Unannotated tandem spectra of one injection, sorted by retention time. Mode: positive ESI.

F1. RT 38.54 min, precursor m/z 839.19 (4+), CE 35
pic 770.69 / 999 | pic 826.10 / 934 | pic 758.51 / 841 | pic 808.43 / 589 | pic 860.43 / 484 | pic 765.02 / 277 | pic 1299.08 / 235 | pic 759.51 / 187 | pic 1016.97 / 184 | pic 854.38 / 175 | pic 821.31 / 166 | pic 998.95 / 160 | pic 822.24 / 158 | pic 987.70 / 152 | pic 802.33 / 139 | pic 1155.41 / 119 | pic 896.57 / 118 | pic 897.46 / 108 | pic 379.75 / 106 | pic 596.38 / 102 | pic 1211.98 / 98 | pic 1290.12 / 97 | pic 824.95 / 89 | pic 769.92 / 88 | pic 1077.07 / 84 | pic 827.64 / 81 | pic 1068.67 / 78 | pic 661.68 / 78

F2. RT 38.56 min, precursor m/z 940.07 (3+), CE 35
pic 1026.34 / 999 | pic 882.50 / 470 | pic 990.80 / 452 | pic 883.19 / 373 | pic 1286.74 / 336 | pic 1155.89 / 282 | pic 1075.54 / 194 | pic 1199.26 / 193 | pic 1286.09 / 183 | pic 838.41 / 141 | pic 1076.24 / 137 | pic 1237.85 / 129 | pic 1243.26 / 129 | pic 922.34 / 127 | pic 676.72 / 110 | pic 776.69 / 107 | pic 928.29 / 94 | pic 903.88 / 94 | pic 789.36 / 80 | pic 669.37 / 77 | pic 852.02 / 76 | pic 1074.60 / 75 | pic 1352.76 / 73 | pic 732.31 / 73 | pic 1055.38 / 72 | pic 1017.25 / 69 | pic 839.27 / 68 | pic 921.49 / 67

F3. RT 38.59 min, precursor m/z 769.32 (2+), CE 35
pic 751.36 / 999 | pic 1348.64 / 605 | pic 1018.57 / 592 | pic 1000.51 / 350 | pic 759.65 / 334 | pic 750.40 / 330 | pic 1078.85 / 309 | pic 654.81 / 305 | pic 674.36 / 251 | pic 520.15 / 227 | pic 675.17 / 196 | pic 683.45 / 192 | pic 919.76 / 185 | pic 732.49 / 177 | pic 920.68 / 177 | pic 733.24 / 176 | pic 637.47 / 173 | pic 756.82 / 169 | pic 919.10 / 155 | pic 618.73 / 146 | pic 749.51 / 143 | pic 894.71 / 139 | pic 1079.60 / 136 | pic 1105.47 / 132 | pic 1069.91 / 131 | pic 742.07 / 125 | pic 1237.98 / 125 | pic 705.73 / 117

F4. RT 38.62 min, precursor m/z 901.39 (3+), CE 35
pic 990.87 / 999 | pic 882.83 / 833 | pic 1026.69 / 709 | pic 940.10 / 424 | pic 1026.02 / 407 | pic 1075.90 / 390 | pic 1017.40 / 295 | pic 883.64 / 280 | pic 940.78 / 194 | pic 884.62 / 151 | pic 879.72 / 113 | pic 889.70 / 110 | pic 723.23 / 107 | pic 870.20 / 107 | pic 788.38 / 99 | pic 851.30 / 97 | pic 634.21 / 93 | pic 806.40 / 78 | pic 534.94 / 74 | pic 873.49 / 67 | pic 705.35 / 66 | pic 885.69 / 65 | pic 886.82 / 58 | pic 871.53 / 55 | pic 776.64 / 53 | pic 844.51 / 51 | pic 789.52 / 49 | pic 852.28 / 48

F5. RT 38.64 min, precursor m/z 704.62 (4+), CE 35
pic 732.69 / 999 | pic 824.75 / 910 | pic 768.00 / 908 | pic 677.23 / 652 | pic 874.00 / 639 | pic 584.90 / 531 | pic 535.59 / 466 | pic 641.40 / 457 | pic 890.60 / 394 | pic 960.34 / 385 | pic 526.55 / 354 | pic 686.97 / 352 | pic 857.66 / 350 | pic 874.66 / 346 | pic 768.66 / 337 | pic 602.72 / 296 | pic 910.09 / 279 | pic 686.37 / 251 | pic 669.09 / 243 | pic 668.09 / 241 | pic 685.74 / 240 | pic 549.48 / 225 | pic 683.30 / 171 | pic 897.62 / 170 | pic 1007.60 / 160 | pic 905.64 / 136 | pic 575.93 / 131 | pic 619.28 / 129

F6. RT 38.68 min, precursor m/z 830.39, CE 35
pic 442.05 / 999 | pic 424.08 / 757 | pic 555.22 / 620 | pic 812.52 / 312 | pic 389.27 / 257 | pic 441.26 / 111 | pic 413.90 / 111 | pic 329.10 / 103 | pic 258.22 / 99 | pic 276.21 / 96 | pic 395.82 / 84 | pic 811.71 / 68 | pic 684.23 / 59 | pic 502.46 / 53 | pic 666.28 / 35 | pic 301.04 / 34 | pic 794.46 / 30 | pic 800.48 / 30 | pic 328.32 / 28 | pic 553.30 / 28 | pic 310.94 / 21 | pic 656.44 / 19 | pic 525.15 / 17 | pic 356.12 / 17 | pic 808.18 / 16 | pic 810.71 / 15 | pic 537.24 / 14 | pic 712.37 / 14

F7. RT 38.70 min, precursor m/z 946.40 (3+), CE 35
pic 1026.36 / 999 | pic 883.27 / 389 | pic 882.52 / 366 | pic 1075.88 / 315 | pic 991.18 / 251 | pic 1027.25 / 241 | pic 990.53 / 232 | pic 1155.90 / 213 | pic 1199.41 / 124 | pic 1017.48 / 120 | pic 991.79 / 116 | pic 858.26 / 104 | pic 1286.59 / 88 | pic 928.82 / 86 | pic 934.73 / 75 | pic 776.79 / 74 | pic 1076.74 / 72 | pic 1156.61 / 71 | pic 1242.83 / 66 | pic 1243.69 / 58 | pic 769.26 / 45 | pic 1200.21 / 45 | pic 1147.22 / 44 | pic 1074.46 / 42 | pic 851.92 / 41 | pic 787.39 / 39 | pic 931.81 / 38 | pic 1067.17 / 35

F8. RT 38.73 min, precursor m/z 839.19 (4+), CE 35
pic 825.94 / 999 | pic 770.55 / 658 | pic 758.35 / 596 | pic 820.73 / 579 | pic 808.30 / 549 | pic 821.53 / 508 | pic 860.51 / 302 | pic 824.05 / 289 | pic 819.33 / 241 | pic 1199.73 / 222 | pic 941.25 / 205 | pic 802.77 / 201 | pic 792.93 / 189 | pic 719.39 / 178 | pic 784.93 / 174 | pic 800.04 / 147 | pic 790.61 / 145 | pic 1299.17 / 140 | pic 1155.36 / 140 | pic 788.04 / 134 | pic 987.85 / 130 | pic 1290.06 / 129 | pic 799.26 / 126 | pic 724.78 / 125 | pic 995.92 / 113 | pic 866.54 / 111 | pic 1013.51 / 110 | pic 882.14 / 108

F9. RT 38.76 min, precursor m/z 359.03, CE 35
pic 341.11 / 999 | pic 270.02 / 189 | pic 340.36 / 182 | pic 269.13 / 165 | pic 342.15 / 134 | pic 327.04 / 114 | pic 271.04 / 99 | pic 268.12 / 54 | pic 331.14 / 47 | pic 315.02 / 44 | pic 339.06 / 42 | pic 287.92 / 39 | pic 317.86 / 37 | pic 313.25 / 32 | pic 278.87 / 31 | pic 245.24 / 30 | pic 343.11 / 30 | pic 359.16 / 29 | pic 344.84 / 28 | pic 314.12 / 27 | pic 299.21 / 26 | pic 297.22 / 26 | pic 147.13 / 24 | pic 322.96 / 23 | pic 286.87 / 23 | pic 243.69 / 22 | pic 300.50 / 22 | pic 349.74 / 22

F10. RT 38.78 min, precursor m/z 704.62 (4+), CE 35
pic 686.20 / 999 | pic 874.34 / 812 | pic 732.61 / 673 | pic 824.66 / 654 | pic 687.03 / 641 | pic 768.12 / 434 | pic 584.73 / 367 | pic 684.99 / 342 | pic 695.51 / 328 | pic 535.25 / 322 | pic 576.21 / 318 | pic 890.81 / 317 | pic 668.03 / 278 | pic 526.25 / 270 | pic 610.80 / 270 | pic 960.67 / 268 | pic 677.89 / 250 | pic 1007.61 / 245 | pic 641.42 / 231 | pic 897.49 / 223 | pic 676.86 / 214 | pic 549.31 / 213 | pic 568.78 / 210 | pic 959.96 / 206 | pic 825.29 / 192 | pic 768.82 / 185 | pic 683.26 / 180 | pic 627.29 / 175

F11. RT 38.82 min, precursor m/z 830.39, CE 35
pic 442.07 / 999 | pic 424.13 / 906 | pic 555.12 / 694 | pic 812.45 / 410 | pic 389.25 / 259 | pic 441.35 / 161 | pic 413.95 / 160 | pic 811.75 / 135 | pic 329.15 / 121 | pic 258.20 / 110 | pic 395.57 / 74 | pic 684.35 / 74 | pic 276.23 / 66 | pic 502.42 / 55 | pic 794.31 / 52 | pic 805.06 / 51 | pic 656.54 / 44 | pic 807.50 / 44 | pic 810.30 / 41 | pic 763.74 / 37 | pic 328.29 / 33 | pic 674.50 / 31 | pic 803.05 / 28 | pic 818.43 / 28 | pic 815.40 / 28 | pic 808.52 / 28 | pic 772.04 / 28 | pic 666.38 / 28

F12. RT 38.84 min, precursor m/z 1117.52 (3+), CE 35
pic 1514.67 / 999 | pic 1095.22 / 890 | pic 919.18 / 759 | pic 1144.80 / 595 | pic 1099.80 / 506 | pic 1415.69 / 463 | pic 1844.01 / 368 | pic 819.05 / 349 | pic 1714.85 / 346 | pic 1366.05 / 262 | pic 654.35 / 225 | pic 1315.50 / 219 | pic 868.48 / 212 | pic 968.51 / 210 | pic 786.58 / 203 | pic 1307.83 / 197 | pic 1059.82 / 195 | pic 1022.40 / 188 | pic 1085.79 / 185 | pic 1145.77 / 185 | pic 1102.58 / 183 | pic 658.39 / 183 | pic 1084.94 / 182 | pic 1086.76 / 179 | pic 1082.58 / 173 | pic 900.86 / 165 | pic 1515.90 / 160 | pic 848.98 / 159

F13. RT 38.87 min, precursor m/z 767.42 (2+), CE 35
pic 918.66 / 999 | pic 616.33 / 220 | pic 1017.74 / 197 | pic 598.51 / 176 | pic 750.12 / 96 | pic 749.31 / 92 | pic 755.29 / 79 | pic 1077.32 / 79 | pic 1304.82 / 76 | pic 653.03 / 60 | pic 580.35 / 57 | pic 605.67 / 54 | pic 748.63 / 48 | pic 977.45 / 44 | pic 637.45 / 43 | pic 707.41 / 41 | pic 1068.87 / 39 | pic 498.77 / 38 | pic 517.35 / 36 | pic 975.70 / 35 | pic 1217.63 / 33 | pic 746.39 / 32 | pic 499.44 / 31 | pic 1012.51 / 31 | pic 1070.39 / 29 | pic 729.87 / 26 | pic 421.72 / 24 | pic 879.56 / 23

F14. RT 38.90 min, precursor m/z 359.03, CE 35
pic 341.02 / 999 | pic 270.01 / 224 | pic 269.23 / 159 | pic 358.83 / 102 | pic 271.09 / 77 | pic 268.36 / 71 | pic 326.98 / 68 | pic 317.86 / 63 | pic 342.05 / 60 | pic 313.03 / 51 | pic 315.12 / 36 | pic 287.84 / 35 | pic 342.90 / 35 | pic 279.05 / 32 | pic 323.08 / 31 | pic 339.08 / 29 | pic 299.22 / 28 | pic 265.02 / 26 | pic 267.41 / 23 | pic 245.10 / 23 | pic 287.15 / 22 | pic 212.20 / 22 | pic 330.01 / 21 | pic 314.20 / 19 | pic 244.12 / 17 | pic 329.10 / 17 | pic 349.89 / 16 | pic 312.40 / 16

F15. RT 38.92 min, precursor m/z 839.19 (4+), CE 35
pic 770.63 / 999 | pic 826.20 / 808 | pic 758.49 / 785 | pic 820.94 / 739 | pic 808.47 / 708 | pic 1299.27 / 325 | pic 825.34 / 297 | pic 759.68 / 287 | pic 803.29 / 260 | pic 821.83 / 255 | pic 755.07 / 217 | pic 998.80 / 205 | pic 1016.66 / 198 | pic 771.44 / 189 | pic 896.51 / 185 | pic 1155.42 / 178 | pic 860.32 / 176 | pic 866.36 / 174 | pic 1077.96 / 174 | pic 724.63 / 169 | pic 860.96 / 165 | pic 854.24 / 164 | pic 959.06 / 152 | pic 987.79 / 149 | pic 819.54 / 145 | pic 765.15 / 141 | pic 812.64 / 141 | pic 1045.90 / 138

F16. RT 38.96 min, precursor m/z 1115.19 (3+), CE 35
pic 1144.75 / 999 | pic 1091.79 / 639 | pic 1307.87 / 442 | pic 1145.73 / 339 | pic 1535.07 / 293 | pic 1019.24 / 270 | pic 1082.70 / 199 | pic 1343.96 / 188 | pic 658.49 / 177 | pic 1387.37 / 164 | pic 571.45 / 156 | pic 1100.49 / 146 | pic 1101.12 / 145 | pic 1092.90 / 137 | pic 1335.22 / 131 | pic 1485.52 / 130 | pic 1436.85 / 129 | pic 1219.51 / 119 | pic 1097.65 / 118 | pic 1507.77 / 117 | pic 1308.91 / 105 | pic 1010.73 / 98 | pic 900.71 / 93 | pic 1526.18 / 87 | pic 1378.04 / 86 | pic 572.87 / 84 | pic 1636.96 / 83 | pic 786.64 / 80

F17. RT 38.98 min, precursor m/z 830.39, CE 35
pic 442.16 / 999 | pic 424.06 / 676 | pic 555.12 / 607 | pic 811.95 / 348 | pic 812.60 / 332 | pic 389.32 / 219 | pic 329.15 / 157 | pic 258.21 / 121 | pic 441.09 / 104 | pic 413.44 / 100 | pic 414.20 / 92 | pic 276.20 / 83 | pic 395.64 / 80 | pic 684.27 / 73 | pic 794.02 / 67 | pic 798.23 / 62 | pic 811.16 / 60 | pic 554.42 / 59 | pic 502.52 / 58 | pic 328.41 / 48 | pic 813.44 / 45 | pic 794.70 / 39 | pic 803.42 / 38 | pic 797.26 / 37 | pic 799.66 / 37 | pic 759.95 / 36 | pic 716.24 / 35 | pic 353.57 / 32

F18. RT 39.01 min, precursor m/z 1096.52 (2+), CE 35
pic 1231.85 / 999 | pic 961.44 / 676 | pic 1232.81 / 442 | pic 1031.68 / 397 | pic 1330.68 / 213 | pic 1144.74 / 205 | pic 1078.44 / 193 | pic 775.51 / 167 | pic 1161.65 / 141 | pic 1690.70 / 130 | pic 846.58 / 129 | pic 1143.58 / 129 | pic 1916.91 / 120 | pic 903.70 / 112 | pic 1032.76 / 110 | pic 1417.62 / 110 | pic 943.36 / 108 | pic 1014.74 / 104 | pic 930.45 / 93 | pic 962.38 / 90 | pic 688.54 / 85 | pic 903.07 / 82 | pic 1917.86 / 79 | pic 1079.50 / 78 | pic 1075.91 / 76 | pic 1227.67 / 75 | pic 1289.48 / 74 | pic 776.51 / 67

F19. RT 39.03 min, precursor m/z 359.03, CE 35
pic 341.01 / 999 | pic 270.04 / 213 | pic 269.01 / 136 | pic 327.07 / 105 | pic 342.06 / 85 | pic 268.00 / 63 | pic 271.04 / 61 | pic 358.71 / 57 | pic 313.13 / 45 | pic 318.11 / 40 | pic 315.13 / 37 | pic 244.94 / 36 | pic 330.93 / 30 | pic 339.40 / 27 | pic 350.64 / 27 | pic 265.18 / 26 | pic 229.01 / 24 | pic 300.18 / 24 | pic 343.09 / 21 | pic 317.31 / 21 | pic 330.16 / 20 | pic 349.36 / 18 | pic 299.07 / 18 | pic 267.21 / 18 | pic 285.25 / 16 | pic 323.15 / 16 | pic 279.13 / 16 | pic 288.03 / 15

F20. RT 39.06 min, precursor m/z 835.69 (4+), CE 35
pic 818.35 / 999 | pic 758.55 / 561 | pic 822.66 / 473 | pic 806.55 / 427 | pic 788.40 / 424 | pic 1077.38 / 363 | pic 1068.58 / 274 | pic 1009.59 / 262 | pic 817.36 / 226 | pic 855.70 / 220 | pic 819.35 / 218 | pic 803.58 / 206 | pic 766.07 / 169 | pic 759.51 / 163 | pic 1292.67 / 149 | pic 805.56 / 124 | pic 991.90 / 110 | pic 1291.83 / 98 | pic 797.90 / 98 | pic 780.43 / 95 | pic 800.20 / 95 | pic 1148.55 / 92 | pic 1012.65 / 92 | pic 849.90 / 90 | pic 951.25 / 88 | pic 770.34 / 84 | pic 379.84 / 82 | pic 789.43 / 80

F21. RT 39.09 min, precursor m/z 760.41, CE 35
pic 629.31 / 999 | pic 611.25 / 626 | pic 742.36 / 113 | pic 496.14 / 66 | pic 382.99 / 52 | pic 530.21 / 46 | pic 601.27 / 41 | pic 593.31 / 32 | pic 512.19 / 30 | pic 583.29 / 28 | pic 546.28 / 25 | pic 594.23 / 21 | pic 443.38 / 20 | pic 724.34 / 18 | pic 514.25 / 16 | pic 328.15 / 15 | pic 516.32 / 13 | pic 584.38 / 13 | pic 524.32 / 12 | pic 401.33 / 10

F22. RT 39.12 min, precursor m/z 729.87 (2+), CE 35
pic 710.93 / 999 | pic 711.63 / 888 | pic 645.62 / 372 | pic 876.54 / 300 | pic 975.61 / 129 | pic 636.54 / 119 | pic 1046.62 / 110 | pic 632.41 / 100 | pic 654.53 / 95 | pic 413.27 / 91 | pic 1161.65 / 91 | pic 877.60 / 79 | pic 747.62 / 75 | pic 712.61 / 75 | pic 583.35 / 72 | pic 395.23 / 69 | pic 390.35 / 57 | pic 646.65 / 51 | pic 555.34 / 49 | pic 827.53 / 48 | pic 858.47 / 48 | pic 701.90 / 44 | pic 484.38 / 40 | pic 1047.68 / 39 | pic 655.29 / 38 | pic 976.64 / 36 | pic 519.44 / 36 | pic 1162.62 / 35

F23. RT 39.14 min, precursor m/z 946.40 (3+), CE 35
pic 1026.35 / 999 | pic 882.52 / 528 | pic 1075.81 / 384 | pic 1296.04 / 380 | pic 990.58 / 365 | pic 883.16 / 352 | pic 991.25 / 266 | pic 1252.40 / 201 | pic 1165.76 / 150 | pic 1209.00 / 148 | pic 928.34 / 131 | pic 852.43 / 110 | pic 1027.36 / 102 | pic 910.35 / 85 | pic 934.63 / 84 | pic 776.68 / 76 | pic 1074.38 / 75 | pic 1017.35 / 72 | pic 1165.05 / 72 | pic 751.26 / 59 | pic 858.24 / 58 | pic 884.04 / 57 | pic 924.62 / 53 | pic 789.39 / 52 | pic 1277.96 / 52 | pic 1199.50 / 52 | pic 992.13 / 51 | pic 1294.66 / 47

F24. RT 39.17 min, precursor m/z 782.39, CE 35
pic 667.51 / 999 | pic 669.40 / 453 | pic 765.47 / 434 | pic 465.26 / 285 | pic 764.35 / 274 | pic 763.44 / 122 | pic 554.40 / 114 | pic 623.39 / 105 | pic 552.36 / 75 | pic 747.52 / 59 | pic 772.53 / 57 | pic 746.44 / 55 | pic 340.34 / 54 | pic 722.97 / 51 | pic 455.16 / 41 | pic 759.88 / 37 | pic 652.25 / 36 | pic 651.17 / 35 | pic 568.44 / 35 | pic 745.66 / 34 | pic 570.39 / 34 | pic 770.88 / 33 | pic 750.48 / 32 | pic 350.15 / 31 | pic 437.13 / 31 | pic 654.54 / 29 | pic 721.85 / 29 | pic 393.35 / 29

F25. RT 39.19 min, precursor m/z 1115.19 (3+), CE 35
pic 1144.71 / 999 | pic 1091.73 / 809 | pic 1019.08 / 371 | pic 1145.74 / 342 | pic 1307.78 / 304 | pic 1535.23 / 261 | pic 1387.38 / 212 | pic 1100.57 / 210 | pic 1485.59 / 206 | pic 1093.74 / 195 | pic 1308.82 / 176 | pic 1436.86 / 168 | pic 1344.29 / 167 | pic 1097.25 / 166 | pic 1083.40 / 156 | pic 1378.34 / 145 | pic 1219.58 / 141 | pic 658.54 / 133 | pic 1535.91 / 133 | pic 1000.66 / 129 | pic 786.87 / 126 | pic 1637.16 / 111 | pic 1526.10 / 105 | pic 900.67 / 104 | pic 1420.86 / 102 | pic 1095.74 / 101 | pic 1508.01 / 99 | pic 571.48 / 99

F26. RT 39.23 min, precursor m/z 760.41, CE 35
pic 629.35 / 999 | pic 611.33 / 625 | pic 742.38 / 124 | pic 496.18 / 66 | pic 530.39 / 59 | pic 382.99 / 54 | pic 601.28 / 42 | pic 546.41 / 35 | pic 593.28 / 32 | pic 583.33 / 30 | pic 443.18 / 29 | pic 512.22 / 27 | pic 594.27 / 23 | pic 741.66 / 17 | pic 514.20 / 16 | pic 328.24 / 15 | pic 516.20 / 15 | pic 724.58 / 14 | pic 723.92 / 13 | pic 494.16 / 13 | pic 415.12 / 11 | pic 524.22 / 11 | pic 401.17 / 10

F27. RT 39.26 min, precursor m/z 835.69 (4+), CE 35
pic 822.65 / 999 | pic 758.48 / 954 | pic 1077.47 / 661 | pic 818.47 / 616 | pic 817.45 / 428 | pic 1009.61 / 418 | pic 855.96 / 406 | pic 803.85 / 369 | pic 788.34 / 353 | pic 820.66 / 263 | pic 992.07 / 252 | pic 1292.40 / 246 | pic 819.61 / 238 | pic 815.84 / 232 | pic 896.64 / 231 | pic 821.87 / 225 | pic 1291.65 / 224 | pic 823.47 / 217 | pic 759.50 / 217 | pic 662.51 / 212 | pic 596.51 / 211 | pic 1205.27 / 204 | pic 806.63 / 186 | pic 1010.28 / 182 | pic 1068.52 / 177 | pic 779.99 / 176 | pic 644.01 / 171 | pic 849.77 / 163

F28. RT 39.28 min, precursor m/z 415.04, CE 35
pic 326.97 / 999 | pic 397.09 / 159 | pic 344.85 / 110 | pic 396.22 / 61 | pic 399.19 / 61 | pic 371.16 / 31 | pic 378.95 / 24 | pic 395.05 / 21 | pic 374.13 / 20 | pic 368.09 / 16 | pic 369.09 / 15 | pic 320.99 / 14 | pic 356.13 / 14 | pic 398.12 / 14 | pic 328.99 / 14 | pic 344.16 / 13 | pic 370.01 / 12 | pic 354.69 / 12 | pic 353.11 / 12 | pic 301.24 / 12 | pic 414.98 / 12 | pic 351.42 / 11 | pic 335.17 / 11

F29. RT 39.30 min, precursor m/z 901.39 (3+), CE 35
pic 1228.56 / 999 | pic 883.93 / 880 | pic 883.31 / 623 | pic 1026.30 / 577 | pic 787.17 / 449 | pic 864.34 / 446 | pic 939.95 / 417 | pic 882.56 / 399 | pic 991.43 / 379 | pic 869.90 / 359 | pic 829.63 / 357 | pic 846.82 / 338 | pic 1088.45 / 337 | pic 805.99 / 330 | pic 968.52 / 319 | pic 813.88 / 308 | pic 1229.41 / 307 | pic 990.67 / 303 | pic 890.38 / 288 | pic 858.16 / 279 | pic 855.00 / 266 | pic 865.26 / 264 | pic 1142.07 / 257 | pic 1146.03 / 251 | pic 723.05 / 250 | pic 977.81 / 249 | pic 833.84 / 249 | pic 1075.82 / 239

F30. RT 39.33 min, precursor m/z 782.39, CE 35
pic 667.55 / 999 | pic 764.24 / 654 | pic 669.38 / 553 | pic 765.44 / 450 | pic 465.32 / 284 | pic 666.93 / 158 | pic 554.52 / 101 | pic 623.46 / 100 | pic 552.39 / 88 | pic 747.52 / 83 | pic 763.42 / 81 | pic 455.24 / 78 | pic 745.92 / 77 | pic 760.55 / 75 | pic 761.74 / 72 | pic 746.64 / 72 | pic 340.18 / 60 | pic 722.80 / 59 | pic 770.51 / 57 | pic 687.03 / 56 | pic 752.56 / 53 | pic 721.64 / 52 | pic 653.21 / 47 | pic 508.37 / 43 | pic 553.73 / 41 | pic 568.54 / 38 | pic 768.05 / 38 | pic 393.30 / 37

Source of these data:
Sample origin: Homo sapiens
MS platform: Thermo LTQ XL
Preparation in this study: Sweat pooled, frozen, lyophilized; SDS-PAGE in 2 gels (175 ug peptides or 2 ug protein), slices excised, in-gel digested, reversed-phase nanoLC-MS/MS (Easy-Spray PepMap) on LTQ XL.
Material: sweat
Method: gel loaded with 2ug_Protein
Treatment: exercise on treadmill
Fraction: gel slice N
This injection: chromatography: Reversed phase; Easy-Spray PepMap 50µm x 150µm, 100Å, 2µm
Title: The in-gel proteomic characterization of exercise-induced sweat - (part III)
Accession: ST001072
